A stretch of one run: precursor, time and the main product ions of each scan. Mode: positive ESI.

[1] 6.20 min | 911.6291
133.1064 29
186.8902 35
318.0624 34
344.7824 40
530.2712 35
567.3528 30
570.3088 29
576.2869 38
598.4012 43
606.1972 29
699.1422 36
701.0388 31
748.7623 34
786.4612 41
809.3270 38
831.0591 33
843.0643 45
859.0124 38
892.3831 35
893.6419 29
909.4505 34
911.6321 999

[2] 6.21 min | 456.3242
81.0753 69
107.0866 33
117.0899 57
130.0807 34
137.0931 34
155.0092 43
184.0847 49
186.1181 59
216.0685 37
217.0666 36
240.1034 41
282.2740 62
313.2734 999
314.2795 209
382.0111 37
391.1174 41
393.2338 63
398.0839 36
410.1326 36
435.7222 37
436.2845 159
454.2918 365

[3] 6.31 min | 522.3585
88.0414 61
104.1094 138
105.1042 41
106.0511 55
164.9930 45
166.0609 64
173.0245 87
184.0738 430
222.9482 52
265.2550 51
308.2953 45
339.2902 68
341.3087 155
421.2695 46
422.2000 46
460.2508 59
506.3385 59
519.2846 46
519.3269 77
519.4078 56
520.3488 59
522.3611 999

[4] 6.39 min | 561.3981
306.0471 35
314.1782 34
318.9788 34
323.2479 37
337.1149 38
339.2455 52
375.2480 37
407.2094 35
416.8794 64
441.8492 40
455.2240 34
486.7091 46
507.0427 46
507.1230 35
508.7287 41
528.0556 38
528.2418 35
535.1348 35
544.7792 35
558.3294 40
559.3279 38
561.3981 999

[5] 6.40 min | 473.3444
91.0521 47
165.0904 88
194.9377 55
277.2147 88
288.0669 74
299.2680 61
335.1210 58
339.2696 52
341.3050 69
373.7108 52
380.8686 52
398.0106 94
401.1923 55
405.9302 52
413.2740 77
423.1806 66
430.2970 85
432.2631 63
433.2307 127
470.3161 72
471.3431 83
473.3434 999

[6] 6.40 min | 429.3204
129.9964 45
131.0894 41
137.0232 56
149.0424 41
154.9400 41
158.0264 49
159.0066 43
161.1315 41
176.0034 92
204.0282 39
205.0361 41
219.0820 51
264.9097 38
267.0445 39
280.1414 39
290.1676 39
308.1716 39
343.2201 49
349.8709 45
382.2059 45
385.2430 56
429.3225 999

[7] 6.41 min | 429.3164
82.9476 56
91.0538 53
95.0877 64
101.0416 68
125.0835 60
135.1160 98
138.9858 49
176.0025 77
180.9013 73
198.9672 53
204.0336 193
226.9483 79
263.1367 51
275.1647 98
280.1326 178
281.1418 56
308.1442 51
354.1703 107
355.1848 56
382.2145 107
407.9069 56
429.3195 999

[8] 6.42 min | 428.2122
101.0710 118
117.0683 122
123.0802 118
129.0947 136
137.0994 230
140.1215 199
144.0973 118
158.0238 118
186.8782 127
190.0177 203
223.2489 131
308.1666 235
331.1868 118
354.1740 610
355.1682 167
357.2235 185
369.0656 221
382.1996 181
385.2143 140
387.0204 122
426.3639 212
428.2102 999

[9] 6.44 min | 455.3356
190.0625 96
216.0651 77
235.9991 85
244.0189 63
281.7378 121
282.2805 93
313.2727 832
317.2036 77
330.0961 110
339.2240 88
340.0844 96
360.6664 71
371.0317 66
393.2570 74
399.2435 88
421.5110 74
430.3902 80
436.2906 165
438.5256 99
453.2943 66
453.7524 80
455.3390 999

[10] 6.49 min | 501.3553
105.0691 53
117.0575 107
184.0727 69
201.1138 78
264.0989 46
270.2894 96
278.0656 75
295.1568 55
313.2812 94
342.3093 48
367.0698 55
395.1203 66
403.0107 62
443.2455 160
449.2555 142
451.2154 57
459.2655 48
465.3277 46
473.2286 48
478.2515 50
498.3419 80
501.3611 999

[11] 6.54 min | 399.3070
115.9621 49
117.9639 51
159.0085 45
174.0494 41
185.1329 43
193.1085 41
243.0331 45
268.2585 43
281.1758 39
289.1400 39
328.2802 47
338.2047 41
342.2513 54
355.2059 101
355.2405 53
373.2279 68
375.0115 49
382.0206 56
383.3281 41
393.6783 56
397.4170 47
399.3027 999

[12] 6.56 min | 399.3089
83.0883 27
100.1131 29
115.9601 46
140.0643 29
159.9729 32
163.0670 36
176.0780 28
179.1432 42
184.0727 61
187.0313 27
245.9402 36
254.9780 32
283.1632 39
308.1754 33
339.2038 47
349.9649 40
357.0016 28
366.2014 53
366.9655 40
367.3761 50
397.3129 42
399.3056 999

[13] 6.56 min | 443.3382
95.0837 86
119.0850 66
121.1002 63
136.1263 92
161.1350 81
163.1500 138
165.0939 128
166.0931 68
173.1315 108
191.1781 105
193.1543 74
203.1794 141
207.1799 68
219.1749 60
221.1880 75
233.1917 91
343.0258 69
405.3524 115
423.3611 212
424.3614 61
441.3701 300
443.3350 999

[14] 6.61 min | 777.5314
111.0041 75
125.0019 95
175.0951 78
225.9824 68
326.2534 123
339.2873 72
405.0229 85
420.0496 82
457.3231 89
463.7184 75
475.3409 72
496.8407 82
570.2463 72
605.5532 99
611.1092 102
664.0020 99
724.0638 78
738.4628 78
756.8546 72
773.6016 181
774.5820 75
777.5363 999

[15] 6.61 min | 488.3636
124.0776 145
156.0482 78
162.1018 81
201.7633 113
289.1358 92
301.6740 92
313.2774 81
317.2938 92
321.1949 74
348.8272 71
366.9770 74
401.0573 99
413.7180 74
427.3365 102
449.0869 92
462.7915 127
463.1264 74
468.0061 74
485.2947 88
485.3656 85
486.3320 113
488.3641 999

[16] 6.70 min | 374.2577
90.0159 376
95.0851 259
97.0691 364
109.1011 270
150.0624 282
151.0957 294
155.0125 341
161.1315 376
183.2025 329
193.1979 458
206.1281 376
235.2403 270
237.1234 317
243.1498 623
263.2356 517
264.2524 329
269.2732 282
301.1049 376
328.9974 306
332.4071 400
343.1609 282
374.2567 999

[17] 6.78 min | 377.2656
83.0893 25
89.0592 38
123.1164 22
127.1441 31
133.0675 22
133.0857 46
154.1281 22
171.0587 23
195.1200 84
255.1429 22
257.9284 34
269.1394 22
296.2087 27
299.0502 22
300.0317 28
332.9599 30
353.2234 25
359.1917 23
368.2501 24
374.2474 33
375.2610 111
377.2661 999

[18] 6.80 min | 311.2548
101.0868 46
110.0210 65
117.0727 60
131.0489 82
149.0651 65
160.9650 57
296.3297 73
309.1261 46
309.2410 49
311.2589 999

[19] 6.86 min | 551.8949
104.1064 307
117.0937 999
171.0792 196
180.0255 161
215.1485 454
244.1735 182
273.1857 433
291.2113 182
292.2155 196
293.1100 196
298.3479 342
319.1544 203
325.2126 161
369.3388 210
430.2845 238
492.0314 175
509.2529 238
524.2654 196
543.3301 161
545.3834 161
548.6325 175
549.3918 245

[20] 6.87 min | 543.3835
81.0328 144
101.0760 91
117.0911 999
159.1198 144
175.1371 319
179.1418 81
186.0524 84
186.1231 153
215.1452 471
233.1747 228
273.1897 87
274.9638 87
313.1939 134
349.2607 165
354.1436 81
371.1022 94
387.1389 128
427.0113 81
445.2750 91
485.3651 84
541.2715 103
541.5073 97

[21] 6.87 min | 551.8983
117.0915 999
123.1068 250
175.1337 207
186.1256 301
215.1465 396
223.9964 258
225.1649 267
286.9802 258
292.2125 198
319.0956 310
349.2502 207
383.3190 241
404.1832 267
416.2291 207
420.1904 198
437.2238 241
463.2184 353
463.4031 224
485.9740 241
505.3461 319
528.0542 233
550.3328 396

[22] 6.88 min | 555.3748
81.0329 313
149.1315 197
157.1103 170
197.1462 177
229.1932 190
253.8277 183
281.2215 170
298.2097 170
326.2639 183
360.7500 224
369.2200 190
369.3375 245
373.9052 156
383.1236 197
388.7236 183
498.3107 163
533.8794 190
552.4383 163
553.0294 197
553.3255 183
553.8506 211
555.3813 999

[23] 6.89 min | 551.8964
117.0932 703
128.9585 285
138.0869 326
159.1159 285
173.0264 265
175.0295 336
176.1276 235
184.0750 265
186.1265 999
215.1499 285
233.1785 265
244.1593 347
331.7299 245
361.7509 285
369.3353 459
407.1862 255
413.3314 255
422.3239 326
447.2849 296
453.2622 398
464.2247 265
549.0330 245

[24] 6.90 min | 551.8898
117.0918 617
163.0510 595
214.8916 829
215.1397 468
244.1638 553
257.0864 468
273.1886 999
303.9249 468
337.0562 531
345.2138 531
363.1733 510
367.2672 595
369.3538 617
382.3452 617
425.1840 468
429.2819 468
437.2199 468
496.0026 808
501.5225 553
517.3192 680
549.0651 510
549.3294 808

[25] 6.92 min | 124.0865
84.9620 38
124.0878 999

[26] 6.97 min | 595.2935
176.0905 89
234.8291 67
263.0840 70
284.0980 78
337.1050 116
339.2899 95
433.1544 78
437.2252 73
463.2532 138
490.1857 70
496.1116 78
527.7538 73
535.1898 70
535.2708 73
550.2444 84
564.5193 89
566.1996 78
566.2596 113
574.0925 81
574.2861 81
577.5175 100
595.2896 999

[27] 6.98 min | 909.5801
119.0835 79
204.0882 110
207.0081 73
227.1761 70
233.0700 79
317.0686 104
341.2848 85
383.9753 70
464.2393 94
505.1373 67
525.6652 76
541.0201 67
562.8555 91
657.3693 122
690.3979 67
708.9163 85
744.3715 91
816.3068 91
864.5825 97
879.5452 70
906.6493 85
909.5780 999

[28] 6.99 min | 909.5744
174.9977 69
204.0910 72
226.1191 95
236.2375 63
282.2864 113
299.1982 92
318.0795 83
366.1347 128
373.1163 72
473.8351 66
500.1967 78
527.2697 72
539.3466 66
615.2960 107
628.5790 83
631.8354 81
802.5287 78
838.4059 69
846.5298 75
862.6664 89
864.5554 72
909.5814 999

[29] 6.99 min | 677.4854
168.0468 90
202.1048 75
221.1490 84
239.0965 60
274.0478 72
276.1312 90
282.2718 54
289.1036 84
311.1911 60
311.2830 66
381.9953 57
451.9938 63
460.2415 60
538.5274 126
546.3596 75
599.2350 60
601.1422 66
616.5741 63
630.8916 63
631.3995 66
675.5599 212
677.4836 999

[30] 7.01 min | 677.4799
128.0697 64
156.9891 78
177.1142 52
184.0726 178
188.0771 71
257.2111 57
263.9378 52
308.2888 59
313.1790 57
362.9233 59
394.3018 64
423.1790 57
435.0712 95
456.8217 62
483.2641 55
538.5283 202
607.6605 74
630.3785 88
631.3045 59
674.9818 57
675.5465 76
677.4815 999

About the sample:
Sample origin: Homo sapiens
Instrument: impact
Method: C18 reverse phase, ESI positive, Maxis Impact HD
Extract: ethanol-water (9:1)
Material: feces
Clinical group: healthy
Time: day 18
Data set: Malawi Legume Study
MassIVE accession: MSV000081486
